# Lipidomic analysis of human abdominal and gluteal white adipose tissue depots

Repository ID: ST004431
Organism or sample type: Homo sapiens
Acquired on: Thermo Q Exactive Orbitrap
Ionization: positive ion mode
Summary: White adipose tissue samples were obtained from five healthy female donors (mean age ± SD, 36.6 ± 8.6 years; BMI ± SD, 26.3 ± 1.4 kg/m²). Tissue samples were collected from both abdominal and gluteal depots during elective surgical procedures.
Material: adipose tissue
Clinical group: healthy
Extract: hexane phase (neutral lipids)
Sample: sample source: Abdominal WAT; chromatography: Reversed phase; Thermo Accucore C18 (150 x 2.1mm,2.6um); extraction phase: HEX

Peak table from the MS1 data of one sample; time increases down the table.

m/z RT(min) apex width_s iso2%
776.642 0.32 3.8e4 24 -
314.148 0.32 3.3e4 29 -
898.789 0.32 3.3e4 29 -
295.213 0.41 3.7e4 32 -
330.228 0.41 3.3e4 16 -
314.278 0.41 3.3e4 16 -
391.830 0.41 3.3e4 13 -
358.151 0.45 3.5e4 27 -
356.849 0.50 3.9e4 27 -
376.271 0.50 3.7e4 13 -
378.840 0.54 3.1e4 19 -
508.370 0.54 3.1e4 13 -
363.831 0.54 2.9e4 19 -
689.494 0.59 3.3e4 19 -
266.173 0.59 3.2e4 13 -
593.379 0.72 1.2e5 11 -
327.202 0.76 1.8e6 11 -
476.308 0.76 1.7e6 8 -
316.212 0.76 8.9e5 11 -
520.334 0.76 8.2e5 8 -
430.915 0.76 4.4e5 13 -
564.360 0.76 4.2e5 8 -
362.927 0.76 3.8e5 11 -
608.387 0.76 2.4e5 11 -
652.413 0.76 1.6e5 11 -
261.112 0.81 1.3e6 13 -
273.137 0.81 1.0e6 8 -
492.885 0.81 1.9e5 13 -
330.228 0.81 1.4e5 13 -
300.896 0.81 1.3e5 54 -
368.884 0.81 8.1e4 13 -
284.171 0.85 1.4e6 11 -
270.192 0.85 1.3e6 11 -
402.271 0.85 1.3e6 8 -
342.213 0.85 1.2e6 11 -
298.187 0.85 1.2e6 11 -
386.239 0.85 1.0e6 11 -
273.168 0.85 6.0e5 13 -
328.234 0.85 4.8e5 11 -
341.229 0.85 4.5e5 8 -
430.266 0.85 4.1e5 11 -
372.260 0.85 2.3e5 11 -
300.279 0.85 1.7e5 19 -
268.213 0.90 9.9e5 11 -
252.218 0.90 9.1e5 8 -
299.111 0.90 5.7e5 11 -
255.158 0.90 5.2e5 11 -
309.228 0.90 3.8e5 11 -
293.197 0.90 2.1e5 13 -
262.238 0.99 1.7e6 11 -
474.308 0.99 3.0e5 14 -
451.232 0.99 2.8e5 11 -
299.185 0.99 2.0e5 24 -
279.094 0.99 1.3e5 11 -
342.301 0.99 1.2e5 13 -
253.144 0.99 1.1e5 22 -
267.160 0.99 1.1e5 35 -
302.233 0.99 9.4e4 46 -
251.165 0.99 9.2e4 45 -
358.260 0.99 7.6e4 24 -
505.856 0.99 7.2e4 203 -
316.249 0.99 7.0e4 27 -
300.290 1.03 1.8e6 13 -
641.468 1.03 1.1e6 14 -
304.301 1.03 9.8e5 11 -
376.307 1.03 8.0e5 11 -
357.148 1.03 7.4e5 11 -
371.163 1.03 5.5e5 11 -
343.296 1.03 5.3e5 8 -
326.197 1.03 4.9e5 11 -
341.197 1.03 4.4e5 11 -
311.186 1.03 4.3e5 11 -
460.271 1.03 4.0e5 16 -
371.328 1.03 3.7e5 11 -
354.228 1.03 3.6e5 11 -
468.391 1.03 3.5e5 13 -
512.417 1.03 2.9e5 16 -
267.123 1.03 2.7e5 11 -
395.365 1.03 2.6e5 19 -
424.364 1.03 2.6e5 16 -
288.254 1.03 2.6e5 11 -
271.189 1.03 2.5e5 13 -
356.244 1.03 2.3e5 11 -
337.201 1.03 2.2e5 11 -
265.181 1.03 2.2e5 35 -
682.365 1.03 2.2e5 11 -
385.179 1.03 2.2e5 16 -
285.134 1.03 2.1e5 11 -
295.191 1.03 2.1e5 16 -
460.295 1.03 2.1e5 8 -
328.213 1.03 2.0e5 16 -
504.321 1.03 2.0e5 8 -
336.312 1.03 1.9e5 13 -
548.348 1.03 1.9e5 8 -
319.285 1.03 1.9e5 8 -
343.132 1.03 1.7e5 11 -
382.260 1.03 1.7e5 16 -
332.280 1.03 1.6e5 11 -
255.196 1.03 1.5e5 11 -
592.374 1.03 1.5e5 8 -
